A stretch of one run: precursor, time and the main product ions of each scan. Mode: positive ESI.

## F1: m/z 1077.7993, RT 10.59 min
above 40% of base peak: m/z 195.036 883.753 1077.800
10-40%: m/z 882.774
below 10%: m/z 116.968 855.732 856.768 881.764 882.739 883.795

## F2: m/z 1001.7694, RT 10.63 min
above 40% of base peak: m/z 195.035 1001.764
10-40%: m/z 941.768
below 10%: m/z 577.506 578.511 881.763 907.763 941.807

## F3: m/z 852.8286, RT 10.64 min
above 40% of base peak: m/z 552.506 553.509 578.521 579.523
10-40%: m/z 551.501 577.518
below 10%: m/z 550.489 580.536 581.538 835.761 850.051

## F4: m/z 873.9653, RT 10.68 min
above 40% of base peak: m/z 565.516 575.503 576.508 577.517 591.532 600.501 856.750
10-40%: m/z 573.476 573.504 574.488 574.589 599.497 601.517 602.520 856.831
below 10%: m/z 565.562 578.531 600.607 601.544 602.490 838.740 870.997

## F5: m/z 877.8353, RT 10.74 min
above 40% of base peak: m/z 577.518 578.521 604.537
10-40%: m/z 575.501 576.504 579.533 580.536 603.533
below 10%: m/z 606.548 860.776

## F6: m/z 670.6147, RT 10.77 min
above 40% of base peak: m/z 370.355 371.355 372.360
10-40%: m/z 369.354 373.367
below 10%: m/z 371.728

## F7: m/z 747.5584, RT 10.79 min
above 40% of base peak: m/z 747.558
10-40%: m/z 319.194 369.352
below 10%: m/z 135.119 147.117 161.130 243.213 337.207 379.217

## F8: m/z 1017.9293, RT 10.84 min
above 40% of base peak: m/z 369.351 1017.933
10-40%: m/z 883.765
below 10%: m/z 156.138 603.541 647.565 859.760 883.718 883.798 910.768 910.786 935.789 957.721 959.775

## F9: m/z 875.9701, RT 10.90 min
above 40% of base peak: m/z 575.499 576.506 577.518 578.521 601.517 602.520
10-40%: m/z 604.537 858.758
below 10%: m/z 602.617 603.533

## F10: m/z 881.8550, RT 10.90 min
above 40% of base peak: m/z 578.522 579.526 580.532 581.541 582.543 606.552 607.557 608.561
10-40%: m/z 551.500 552.506 577.517
below 10%: m/z 605.548 864.794 879.004

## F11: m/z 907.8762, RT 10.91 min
above 40% of base peak: m/z 605.541 606.547 607.556 608.560
10-40%: m/z 577.516 578.521 603.530 604.537 633.576 634.580
below 10%: m/z 579.523 580.525 609.569 610.574 890.807 904.921

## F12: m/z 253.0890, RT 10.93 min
above 40% of base peak: m/z 59.064 116.969 195.038
10-40%: m/z 253.091
below 10%: m/z 134.979

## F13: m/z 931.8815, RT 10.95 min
above 40% of base peak: m/z 604.536 630.551 631.564 632.569
10-40%: m/z 601.517 602.519 603.531 605.549 606.552 608.568 629.547 633.578 634.584 658.583 914.817
below 10%: m/z 575.500 576.507 578.520 607.566 657.582 928.857

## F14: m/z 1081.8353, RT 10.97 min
above 40% of base peak: m/z 195.036 1081.833
10-40%: m/z 369.350 370.358
below 10%: m/z 116.967 196.037 371.355 986.780 1021.951

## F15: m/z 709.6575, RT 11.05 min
above 40% of base peak: m/z 709.659
10-40%: m/z 59.063
below 10%: m/z 89.060 133.086 177.112 195.037 309.198 369.346 594.520 594.583 691.675 700.922

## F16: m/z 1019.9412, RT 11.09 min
above 40% of base peak: m/z 937.815 1019.942
10-40%: m/z 369.351
below 10%: m/z 737.696 912.805 959.760

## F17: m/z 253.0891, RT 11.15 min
above 40% of base peak: m/z 116.969 195.036
10-40%: m/z 59.063 253.089
below 10%: m/z 134.979

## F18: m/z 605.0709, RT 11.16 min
above 40% of base peak: m/z 217.018 411.046
10-40%: m/z 605.068

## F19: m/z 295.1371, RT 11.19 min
above 40% of base peak: m/z 116.968 195.036 237.084
below 10%: m/z 134.979 295.136

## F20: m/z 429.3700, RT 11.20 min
above 40% of base peak: m/z 429.372
10-40%: m/z 165.091 195.037 371.053 383.333
below 10%: m/z 116.967 149.096 163.112 177.090 191.109 193.021 205.118 219.140 233.161 235.069 310.993 317.249 329.010 359.306 369.347 401.350 412.386

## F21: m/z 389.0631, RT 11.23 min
above 40% of base peak: m/z 195.037
10-40%: m/z 116.969 371.055
below 10%: m/z 134.979 389.065

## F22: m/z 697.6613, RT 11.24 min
above 40% of base peak: m/z 397.382 398.385 582.548 697.657
10-40%: m/z 59.063 369.353 695.386
below 10%: m/z 203.186 217.017 258.233 261.249 273.248 398.435 480.926 508.887 568.290 580.531 600.457 680.497 680.671

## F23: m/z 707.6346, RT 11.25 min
above 40% of base peak: m/z 707.635
10-40%: m/z 59.062
below 10%: m/z 59.072 184.071 184.083 195.033 441.301 513.410 647.546 647.600 648.571 690.721

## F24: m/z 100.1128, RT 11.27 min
above 40% of base peak: m/z 55.057 83.088 100.114

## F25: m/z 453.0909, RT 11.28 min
above 40% of base peak: m/z 259.065
10-40%: m/z 217.017 453.093

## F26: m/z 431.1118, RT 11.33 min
above 40% of base peak: m/z 195.036 237.084
10-40%: m/z 116.968
below 10%: m/z 431.111

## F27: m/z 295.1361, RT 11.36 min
above 40% of base peak: m/z 116.968 195.036 237.083
below 10%: m/z 134.979

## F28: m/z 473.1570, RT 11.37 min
above 40% of base peak: m/z 195.036 237.083
10-40%: m/z 116.969 279.094 473.158

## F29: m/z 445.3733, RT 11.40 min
above 40% of base peak: m/z 195.038 307.311 341.021 385.349 417.366 427.356
10-40%: m/z 59.064 116.962 137.054 139.078 163.148 185.117 193.024 217.017 237.090 249.150 251.048 259.069 289.292 333.099 410.376 436.780

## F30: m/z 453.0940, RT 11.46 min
above 40% of base peak: m/z 259.065
10-40%: m/z 217.018 453.091

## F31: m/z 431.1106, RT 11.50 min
above 40% of base peak: m/z 195.036 237.083
10-40%: m/z 116.968
below 10%: m/z 431.111

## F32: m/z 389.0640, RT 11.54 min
above 40% of base peak: m/z 195.036
10-40%: m/z 116.969 371.054
below 10%: m/z 134.979 389.064

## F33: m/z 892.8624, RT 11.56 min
above 40% of base peak: m/z 593.582 619.598 892.853
10-40%: m/z 577.517 621.619 647.635 875.843
below 10%: m/z 549.484 591.565 605.547 827.657 857.712

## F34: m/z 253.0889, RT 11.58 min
above 40% of base peak: m/z 59.063 116.969 195.037
10-40%: m/z 253.090
below 10%: m/z 134.979

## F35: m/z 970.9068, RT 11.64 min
above 40% of base peak: m/z 671.631 673.647
10-40%: m/z 601.511 697.632 953.892
below 10%: m/z 577.516 647.631 675.668

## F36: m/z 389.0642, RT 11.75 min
above 40% of base peak: m/z 195.037
10-40%: m/z 116.969 371.055
below 10%: m/z 389.065

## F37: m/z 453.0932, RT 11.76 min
above 40% of base peak: m/z 259.065
10-40%: m/z 217.019 453.090

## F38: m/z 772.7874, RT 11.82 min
above 40% of base peak: m/z 475.523 755.760 772.787
below 10%: m/z 279.231 492.550 643.638

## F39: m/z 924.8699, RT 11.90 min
above 40% of base peak: m/z 651.607 924.865
10-40%: m/z 369.352 625.590

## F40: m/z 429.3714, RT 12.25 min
above 40% of base peak: m/z 429.369
10-40%: m/z 165.091 371.054
below 10%: m/z 116.968 149.096 163.112 175.112 177.092 191.106 195.036 205.123 215.144 219.138 233.155 235.069 303.230 329.007 371.159 383.331 401.340 411.364

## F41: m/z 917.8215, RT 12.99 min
above 40% of base peak: m/z 917.820
below 10%: m/z 59.063 613.874 613.897 723.485 822.446 822.477 832.569 832.604 835.651 840.469

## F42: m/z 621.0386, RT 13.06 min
above 40% of base peak: m/z 427.013 621.035
10-40%: m/z 217.017 232.990 324.908 445.021 456.969 560.914 561.067 603.036
below 10%: m/z 195.035 345.014 396.993 411.047 427.276 427.341 516.947 560.881 560.943 560.976 561.010 561.207

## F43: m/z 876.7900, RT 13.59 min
above 40% of base peak: m/z 577.517 876.796
10-40%: m/z 603.533
below 10%: m/z 575.501 579.526

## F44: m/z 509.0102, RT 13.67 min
above 40% of base peak: m/z 448.991
10-40%: m/z 344.986
below 10%: m/z 195.034 254.975 262.977 262.991 364.903 448.946 450.979 509.005

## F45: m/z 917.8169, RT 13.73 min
above 40% of base peak: m/z 917.825
below 10%: m/z 59.063 613.886 723.581 723.611 832.559 832.605 857.917

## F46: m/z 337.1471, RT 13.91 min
above 40% of base peak: m/z 279.093
10-40%: m/z 59.063 195.036 201.047 237.082 238.085 277.025 337.143
below 10%: m/z 116.968 126.090 143.117 174.922 196.041 216.948 217.014 232.972 254.986 276.962

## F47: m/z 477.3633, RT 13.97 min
above 40% of base peak: m/z 417.052 477.370
10-40%: m/z 59.063 195.036 217.017 223.027 259.062 263.013 269.035 283.224 314.989 345.094 357.003 365.106 372.942 372.989 416.973 433.023 460.281
below 10%: m/z 374.909 416.951 442.321

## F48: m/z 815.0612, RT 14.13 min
above 40% of base peak: m/z 427.013 603.028 621.039 797.059 815.065
below 10%: m/z 184.074 232.989 445.024

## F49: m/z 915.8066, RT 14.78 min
above 40% of base peak: m/z 915.807
10-40%: m/z 721.484
below 10%: m/z 59.063 195.037 253.084 721.518 721.554 830.578 855.477

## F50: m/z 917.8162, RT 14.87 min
above 40% of base peak: m/z 917.822
below 10%: m/z 59.063 195.037 613.895 723.454 723.519 723.628 822.426 822.475 832.581 832.611 840.460 840.518 852.509 857.527 857.715 857.755 857.837 864.551 881.573 882.550 900.525

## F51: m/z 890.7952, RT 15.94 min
above 40% of base peak: m/z 890.796
below 10%: m/z 59.063 100.111 577.512 591.516 591.538 603.528 696.597 808.596 830.923

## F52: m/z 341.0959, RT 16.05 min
above 40% of base peak: m/z 341.101
10-40%: m/z 259.065
below 10%: m/z 59.064 152.061 171.056 217.017 280.982 281.049

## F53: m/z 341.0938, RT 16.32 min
above 40% of base peak: m/z 259.065
below 10%: m/z 59.065 152.061 171.054 217.020 229.041 280.937 280.966

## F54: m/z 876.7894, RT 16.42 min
above 40% of base peak: m/z 577.517 876.797
10-40%: m/z 603.532
below 10%: m/z 575.499 578.518 579.525

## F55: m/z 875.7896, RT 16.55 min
above 40% of base peak: m/z 875.781
10-40%: m/z 576.503 578.522 602.518
below 10%: m/z 195.033 575.502 577.517 601.517 603.528 604.531 604.554 681.580 858.743

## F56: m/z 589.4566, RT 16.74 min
above 40% of base peak: m/z 201.044 395.071 469.062
10-40%: m/z 427.009 529.081
below 10%: m/z 59.063 195.039 232.983 324.913 485.063

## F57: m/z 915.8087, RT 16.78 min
above 40% of base peak: m/z 915.805
below 10%: m/z 59.063 195.039 253.088 721.474 721.510 721.560 855.793

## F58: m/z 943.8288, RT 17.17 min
above 40% of base peak: m/z 943.840
below 10%: m/z 59.063 883.583

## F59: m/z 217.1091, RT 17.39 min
above 40% of base peak: m/z 98.976 158.012
10-40%: m/z 217.106
below 10%: m/z 54.988 71.954 97.993 157.021 176.023

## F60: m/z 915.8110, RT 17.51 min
above 40% of base peak: m/z 915.807
below 10%: m/z 59.063 253.089 721.441 721.488 721.527

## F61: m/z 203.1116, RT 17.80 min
above 40% of base peak: m/z 82.999 101.009 143.055
10-40%: m/z 101.952 111.004 143.019 161.066 203.112
below 10%: m/z 101.973 119.019 120.969 155.080 161.030 162.004 167.080 173.107 185.089

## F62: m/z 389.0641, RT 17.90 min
above 40% of base peak: m/z 195.036
10-40%: m/z 116.968 371.054
below 10%: m/z 134.979 389.065

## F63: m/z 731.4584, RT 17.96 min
above 40% of base peak: m/z 731.457
10-40%: m/z 722.944
below 10%: m/z 89.060 133.086 177.112 184.074 199.129 221.143 353.209

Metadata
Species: Homo sapiens
Run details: method: QTOF positive mode; material: blood plasma; treatment: electroconvulsive therapy; time: baseline before first ECT; clinical group: treatment-resistant depression
Project: Metabolomics Workbench ST000775 - GNPS - Michigan Biomarkers for Refractory Depression (Bluebird) metabolomics pilot study
